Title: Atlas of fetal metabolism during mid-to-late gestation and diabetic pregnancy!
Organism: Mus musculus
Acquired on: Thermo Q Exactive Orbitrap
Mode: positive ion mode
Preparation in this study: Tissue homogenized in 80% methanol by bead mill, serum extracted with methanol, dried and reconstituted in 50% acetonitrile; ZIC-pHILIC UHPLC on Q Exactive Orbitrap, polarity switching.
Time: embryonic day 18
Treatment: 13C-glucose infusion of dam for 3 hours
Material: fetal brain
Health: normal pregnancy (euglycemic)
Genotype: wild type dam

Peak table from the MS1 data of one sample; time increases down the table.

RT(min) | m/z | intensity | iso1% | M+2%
8.58 | 171.005 | 1.9e4 | - | -
8.58 | 450.003 | 1.6e4 | - | -
8.58 | 117.070 | 1.5e4 | - | -
8.63 | 241.048 | 1.5e5 | - | -
8.63 | 494.079 | 8.2e4 | - | -
8.63 | 890.123 | 8.1e4 | - | -
8.63 | 144.982 | 7.8e4 | - | -
8.63 | 175.082 | 5.8e4 | - | -
8.63 | 422.222 | 3.6e4 | - | -
8.63 | 732.051 | 2.9e4 | - | -
8.63 | 382.133 | 2.6e4 | - | -
8.63 | 432.048 | 2.3e4 | - | -
8.63 | 245.041 | 2.3e4 | - | -
8.63 | 277.138 | 1.6e4 | - | -
8.68 | 142.032 | 1.6e5 | - | -
8.68 | 213.093 | 1.1e5 | - | -
8.68 | 220.003 | 1.1e5 | - | -
8.68 | 851.090 | 9.6e4 | 26 | -
8.68 | 142.031 | 9.5e4 | - | -
8.68 | 162.112 | 9.1e4 | - | -
8.68 | 142.040 | 3.7e4 | - | -
8.68 | 992.110 | 3.2e4 | - | -
8.68 | 246.048 | 3.0e4 | - | -
8.68 | 789.585 | 2.8e4 | - | -
8.68 | 382.066 | 2.6e4 | - | -
8.68 | 142.035 | 2.5e4 | - | -
8.68 | 335.102 | 1.8e4 | - | -
8.74 | 635.591 | 1.1e5 | - | -
8.74 | 235.092 | 1.0e5 | - | -
8.74 | 776.609 | 9.0e4 | - | -
8.74 | 143.023 | 8.8e4 | - | -
8.74 | 494.131 | 7.5e4 | - | -
8.74 | 212.116 | 6.4e4 | - | -
8.74 | 778.596 | 4.9e4 | - | -
8.74 | 849.105 | 3.8e4 | - | -
8.74 | 212.078 | 3.6e4 | - | -
8.74 | 708.083 | 3.1e4 | - | -
8.74 | 860.095 | 2.8e4 | - | -
8.74 | 217.081 | 2.8e4 | - | -
8.74 | 209.058 | 2.4e4 | - | -
8.74 | 284.041 | 1.9e4 | - | -
8.74 | 779.096 | 1.7e4 | - | -
8.79 | 141.980 | 1.6e5 | - | -
8.79 | 847.119 | 1.5e5 | - | -
8.79 | 142.007 | 1.5e5 | - | -
8.79 | 446.045 | 1.4e5 | - | -
8.79 | 587.066 | 8.8e4 | - | -
8.79 | 146.165 | 8.0e4 | - | -
8.79 | 142.046 | 7.9e4 | - | -
8.79 | 212.011 | 7.4e4 | - | -
8.79 | 646.581 | 7.0e4 | - | -
8.79 | 466.019 | 6.9e4 | - | -
8.79 | 576.072 | 6.8e4 | - | -
8.79 | 717.090 | 6.7e4 | - | -
8.79 | 343.011 | 6.5e4 | - | -
8.79 | 728.081 | 5.8e4 | - | -
8.79 | 319.160 | 5.8e4 | - | -
8.79 | 142.033 | 5.7e4 | - | -
8.79 | 212.075 | 5.7e4 | - | -
8.79 | 290.144 | 3.6e4 | - | -
8.79 | 607.037 | 3.6e4 | - | -
8.79 | 156.024 | 3.1e4 | - | -
8.79 | 205.022 | 2.6e4 | - | -
8.79 | 245.089 | 2.3e4 | - | -
8.79 | 204.134 | 2.0e4 | - | -
8.79 | 262.025 | 2.0e4 | - | -
8.79 | 220.999 | 1.9e4 | - | -
8.79 | 730.044 | 1.7e4 | - | -
8.79 | 270.147 | 1.6e4 | - | -
8.79 | 262.150 | 1.4e4 | - | -
8.79 | 177.054 | 1.4e4 | - | -
8.84 | 276.154 | 1.8e5 | 11 | -
8.84 | 142.070 | 1.4e5 | - | -
8.84 | 349.053 | 9.1e4 | - | -
8.84 | 232.139 | 5.6e4 | - | -
8.84 | 142.014 | 5.2e4 | - | -
8.84 | 142.049 | 4.7e4 | - | -
8.84 | 304.160 | 4.2e4 | - | -
8.84 | 449.108 | 4.0e4 | - | -
8.84 | 327.007 | 3.8e4 | - | -
8.84 | 364.092 | 3.6e4 | - | -
8.84 | 409.120 | 2.8e4 | - | -
8.84 | 446.031 | 2.5e4 | - | -
8.84 | 431.089 | 2.4e4 | - | -
8.84 | 312.130 | 2.4e4 | - | -
8.84 | 165.113 | 1.8e4 | - | -
8.84 | 137.045 | 1.7e4 | - | -
8.84 | 120.966 | 1.4e4 | - | -
8.84 | 375.094 | 1.3e4 | - | -
8.89 | 233.149 | 8.4e4 | - | -
8.89 | 250.050 | 7.8e4 | - | -
8.89 | 157.073 | 6.4e4 | - | -
8.89 | 205.034 | 5.7e4 | - | -
8.89 | 219.133 | 4.5e4 | - | -
8.89 | 212.070 | 4.1e4 | - | -
8.89 | 156.097 | 3.6e4 | - | -
8.89 | 179.982 | 2.4e4 | - | -
8.89 | 490.071 | 2.1e4 | - | -
8.89 | 590.126 | 1.6e4 | - | -
8.95 | 335.072 | 9.6e4 | - | -
